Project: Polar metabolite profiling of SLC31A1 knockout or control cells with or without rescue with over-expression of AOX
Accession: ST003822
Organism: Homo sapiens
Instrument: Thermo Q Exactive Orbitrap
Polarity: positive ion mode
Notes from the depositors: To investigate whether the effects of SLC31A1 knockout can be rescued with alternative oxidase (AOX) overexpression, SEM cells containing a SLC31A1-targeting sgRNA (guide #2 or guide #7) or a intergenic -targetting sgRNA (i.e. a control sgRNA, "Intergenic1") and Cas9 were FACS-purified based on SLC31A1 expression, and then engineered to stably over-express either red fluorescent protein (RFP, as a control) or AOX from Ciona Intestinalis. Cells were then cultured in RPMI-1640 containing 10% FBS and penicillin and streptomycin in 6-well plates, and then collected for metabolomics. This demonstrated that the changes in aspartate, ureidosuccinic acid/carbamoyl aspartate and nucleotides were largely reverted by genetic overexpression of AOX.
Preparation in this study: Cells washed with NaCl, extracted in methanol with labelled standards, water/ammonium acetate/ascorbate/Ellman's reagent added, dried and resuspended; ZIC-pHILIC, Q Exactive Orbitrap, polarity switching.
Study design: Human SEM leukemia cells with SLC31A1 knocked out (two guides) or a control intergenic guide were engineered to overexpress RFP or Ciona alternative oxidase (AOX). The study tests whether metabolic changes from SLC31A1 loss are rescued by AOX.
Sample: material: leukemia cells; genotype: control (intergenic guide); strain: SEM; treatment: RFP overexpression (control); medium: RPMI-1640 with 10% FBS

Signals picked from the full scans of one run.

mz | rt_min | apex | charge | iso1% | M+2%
449.089 | 9.14 | 1.2e5 | - | - | -
143.154 | 9.14 | 9.4e4 | - | - | -
235.634 | 9.14 | 9.2e4 | - | - | -
195.076 | 9.14 | 9.0e4 | - | - | -
359.059 | 9.14 | 8.3e4 | - | - | -
146.045 | 9.14 | 8.1e4 | - | - | -
232.101 | 9.14 | 7.3e4 | - | - | -
235.092 | 9.14 | 6.2e4 | - | - | -
139.050 | 9.14 | 6.0e4 | - | - | -
154.044 | 9.14 | 5.1e4 | - | - | -
364.123 | 9.17 | 2.9e5 | - | - | -
238.092 | 9.17 | 2.7e5 | - | - | -
164.055 | 9.17 | 1.9e5 | - | - | -
463.088 | 9.17 | 1.7e5 | - | - | -
200.055 | 9.17 | 1.7e5 | - | - | -
127.039 | 9.17 | 1.5e5 | - | - | -
254.087 | 9.17 | 1.3e5 | - | - | -
185.056 | 9.17 | 1.3e5 | - | - | -
333.106 | 9.17 | 1.2e5 | - | - | -
346.062 | 9.17 | 1.2e5 | - | - | -
323.144 | 9.17 | 1.1e5 | - | - | -
290.087 | 9.17 | 9.9e4 | - | - | -
229.082 | 9.17 | 9.6e4 | - | - | -
263.123 | 9.17 | 6.8e4 | - | - | -
480.115 | 9.17 | 6.0e4 | - | - | -
276.090 | 9.17 | 5.7e4 | - | - | -
195.029 | 9.17 | 5.6e4 | - | - | -
155.034 | 9.17 | 5.6e4 | - | - | -
301.052 | 9.19 | 3.6e5 | - | - | -
144.066 | 9.19 | 2.7e5 | - | - | -
172.060 | 9.19 | 2.3e5 | - | - | -
258.080 | 9.19 | 2.1e5 | - | - | -
316.063 | 9.19 | 2.0e5 | - | - | -
410.128 | 9.19 | 1.9e5 | - | - | -
473.118 | 9.19 | 1.8e5 | - | - | -
345.041 | 9.19 | 1.3e5 | - | - | -
401.069 | 9.19 | 1.3e5 | - | - | -
149.071 | 9.19 | 1.3e5 | - | - | -
486.144 | 9.19 | 1.1e5 | - | - | -
431.078 | 9.19 | 1.1e5 | - | - | -
329.047 | 9.19 | 9.4e4 | - | - | -
427.098 | 9.19 | 9.3e4 | - | - | -
350.107 | 9.19 | 8.8e4 | - | - | -
452.102 | 9.19 | 8.6e4 | - | - | -
128.071 | 9.19 | 8.5e4 | - | - | -
246.061 | 9.19 | 7.3e4 | - | - | -
139.039 | 9.19 | 5.6e4 | - | - | -
360.112 | 9.19 | 5.4e4 | - | - | -
340.086 | 9.22 | 3.0e5 | - | - | -
248.124 | 9.22 | 2.7e5 | - | - | -
290.098 | 9.22 | 2.7e5 | - | - | -
363.052 | 9.22 | 2.5e5 | - | - | -
407.080 | 9.22 | 2.0e5 | - | - | -
323.107 | 9.22 | 1.9e5 | - | - | -
305.086 | 9.22 | 1.1e5 | - | - | -
480.134 | 9.22 | 9.8e4 | - | - | -
267.097 | 9.22 | 9.4e4 | - | - | -
234.061 | 9.22 | 7.2e4 | - | - | -
371.058 | 9.22 | 6.3e4 | - | - | -
405.112 | 9.22 | 6.3e4 | - | - | -
361.182 | 9.24 | 3.1e5 | - | - | -
111.092 | 9.24 | 1.8e5 | - | - | -
313.143 | 9.24 | 7.6e4 | - | - | -
447.072 | 9.24 | 6.1e4 | - | - | -
491.100 | 9.24 | 5.7e4 | - | - | -
177.160 | 9.24 | 5.7e4 | - | - | -
90.091 | 9.26 | 1.7e5 | - | - | -
196.060 | 9.26 | 1.7e5 | - | - | -
100.076 | 9.26 | 8.5e4 | - | - | -
165.113 | 9.26 | 7.8e4 | - | - | -
180.087 | 9.29 | 3.6e5 | - | - | -
88.112 | 9.29 | 1.4e5 | - | - | -
507.112 | 9.29 | 1.3e5 | - | - | -
371.040 | 9.29 | 9.5e4 | - | - | -
510.144 | 9.29 | 9.2e4 | - | - | -
148.048 | 9.29 | 7.9e4 | - | - | -
130.058 | 9.31 | 2.0e5 | - | - | -
101.060 | 9.31 | 1.8e5 | - | - | -
554.132 | 9.31 | 1.6e5 | - | - | -
412.040 | 9.31 | 1.4e5 | - | - | -
541.159 | 9.31 | 1.3e5 | - | - | -
494.150 | 9.31 | 1.1e5 | - | - | -
213.160 | 9.31 | 6.0e4 | - | - | -
232.093 | 9.31 | 5.7e4 | - | - | -
574.159 | 9.34 | 1.4e5 | - | - | -
227.114 | 9.34 | 1.2e5 | - | - | -
602.155 | 9.34 | 9.8e4 | - | - | -
365.069 | 9.34 | 9.2e4 | - | - | -
161.165 | 9.34 | 7.4e4 | - | - | -
166.086 | 9.34 | 6.4e4 | - | - | -
110.057 | 9.36 | 3.8e5 | - | - | -
317.082 | 9.36 | 2.9e5 | - | - | -
130.090 | 9.36 | 1.9e5 | - | - | -
89.055 | 9.36 | 1.3e5 | - | - | -
227.102 | 9.36 | 1.1e5 | - | - | -
75.031 | 9.36 | 1.1e5 | - | - | -
530.172 | 9.36 | 9.9e4 | - | - | -
479.130 | 9.36 | 9.8e4 | - | - | -
358.097 | 9.36 | 8.4e4 | - | - | -
79.043 | 9.36 | 8.4e4 | - | - | -
190.082 | 9.36 | 8.3e4 | - | - | -
177.090 | 9.36 | 7.5e4 | - | - | -
150.076 | 9.36 | 7.4e4 | - | - | -
441.134 | 9.36 | 6.1e4 | - | - | -
295.113 | 9.39 | 3.1e5 | - | - | -
130.010 | 9.39 | 3.1e5 | - | - | -
238.045 | 9.39 | 2.2e5 | - | - | -
85.028 | 9.39 | 2.2e5 | - | - | -
80.049 | 9.39 | 1.6e5 | - | - | -
153.071 | 9.39 | 1.5e5 | - | - | -
146.165 | 9.39 | 1.5e5 | - | - | -
369.052 | 9.39 | 1.4e5 | - | - | -
158.165 | 9.39 | 1.0e5 | - | - | -
556.148 | 9.39 | 1.0e5 | - | - | -
512.124 | 9.39 | 1.0e5 | - | - | -
430.090 | 9.39 | 8.5e4 | - | - | -
384.113 | 9.39 | 7.9e4 | - | - | -
447.112 | 9.39 | 6.5e4 | - | - | -
157.134 | 9.39 | 6.4e4 | - | - | -
537.042 | 9.41 | 3.2e5 | - | - | -
475.047 | 9.41 | 1.6e5 | - | - | -
86.096 | 9.41 | 1.2e5 | - | - | -
226.038 | 9.41 | 1.1e5 | - | - | -
583.159 | 9.41 | 9.7e4 | - | - | -
146.081 | 9.41 | 9.6e4 | - | - | -
152.016 | 9.41 | 7.9e4 | - | - | -
73.028 | 9.41 | 7.6e4 | - | - | -
420.318 | 9.44 | 1.2e5 | - | - | -
96.044 | 9.44 | 1.2e5 | - | - | -
198.053 | 9.44 | 1.1e5 | - | - | -
421.109 | 9.44 | 9.9e4 | - | - | -
113.107 | 9.46 | 3.1e5 | - | - | -
399.128 | 9.46 | 3.0e5 | - | - | -
389.120 | 9.49 | 3.7e5 | - | - | -
516.152 | 9.49 | 2.4e5 | - | - | -
75.100 | 9.49 | 8.2e4 | - | - | -
71.073 | 9.51 | 3.4e5 | - | - | -
264.047 | 9.51 | 2.7e5 | - | - | -
550.206 | 9.51 | 2.0e5 | - | - | -
353.122 | 9.51 | 9.5e4 | - | - | -
463.088 | 9.54 | 3.4e5 | - | - | -
148.107 | 9.54 | 3.1e5 | - | - | -
263.049 | 9.54 | 1.9e5 | - | - | -
140.011 | 9.54 | 1.6e5 | - | - | -
461.357 | 9.54 | 1.6e5 | - | - | -
230.140 | 9.54 | 1.6e5 | - | - | -
296.130 | 9.54 | 1.4e5 | - | - | -
395.159 | 9.54 | 1.4e5 | - | - | -
421.334 | 9.54 | 1.3e5 | - | - | -
178.123 | 9.54 | 1.3e5 | - | - | -
412.108 | 9.54 | 9.8e4 | - | - | -
166.097 | 9.54 | 7.8e4 | - | - | -
222.029 | 9.56 | 2.9e5 | - | - | -
76.458 | 9.56 | 1.6e5 | - | - | -
455.121 | 9.56 | 1.4e5 | - | - | -
80.973 | 9.59 | 3.1e5 | - | - | -
871.193 | 9.59 | 2.1e5 | - | - | -
321.053 | 9.59 | 1.5e5 | - | - | -
253.104 | 9.59 | 1.1e5 | - | - | -
80.972 | 9.59 | 1.0e5 | - | - | -
323.096 | 9.59 | 9.3e4 | - | - | -
71.073 | 9.61 | 3.7e5 | - | - | -
321.044 | 9.61 | 2.2e5 | - | - | -
376.025 | 9.61 | 1.9e5 | - | - | -
122.096 | 9.61 | 1.8e5 | - | - | -
128.143 | 9.61 | 1.7e5 | - | - | -
462.092 | 9.61 | 1.6e5 | - | - | -
130.045 | 9.63 | 1.2e5 | - | - | -
184.119 | 9.66 | 2.1e5 | - | - | -
306.074 | 9.66 | 1.8e5 | - | - | -
322.095 | 9.66 | 1.7e5 | - | - | -
184.027 | 9.66 | 1.4e5 | - | - | -
196.060 | 9.66 | 1.3e5 | - | - | -
660.145 | 9.66 | 8.1e4 | - | - | -
301.052 | 9.68 | 1.2e5 | - | - | -
433.330 | 9.68 | 9.9e4 | - | - | -
161.129 | 9.68 | 7.2e4 | - | - | -
298.096 | 9.71 | 1.4e5 | - | - | -
340.027 | 9.71 | 1.4e5 | - | - | -
336.139 | 9.71 | 1.3e5 | - | - | -
378.067 | 9.71 | 1.2e5 | - | - | -
162.055 | 9.71 | 9.1e4 | - | - | -
478.083 | 9.73 | 2.1e5 | - | - | -
303.082 | 9.73 | 1.9e5 | - | - | -
356.086 | 9.73 | 1.1e5 | - | - | -
130.045 | 9.73 | 1.0e5 | - | - | -
242.066 | 9.73 | 8.3e4 | - | - | -
490.176 | 9.73 | 8.2e4 | - | - | -
213.160 | 9.73 | 7.7e4 | - | - | -
350.107 | 9.73 | 7.5e4 | - | - | -
721.501 | 9.73 | 4.9e4 | - | - | -
414.123 | 9.76 | 1.2e5 | - | - | -
130.055 | 9.76 | 1.0e5 | - | - | -
398.128 | 9.76 | 7.7e4 | - | - | -
184.030 | 9.76 | 7.6e4 | - | - | -
150.055 | 9.76 | 7.4e4 | - | - | -
486.144 | 9.76 | 5.0e4 | - | - | -
212.055 | 9.78 | 3.2e5 | - | - | -
932.095 | 9.78 | 2.9e5 | 1 | 41 | -
410.128 | 9.78 | 2.1e5 | - | - | -
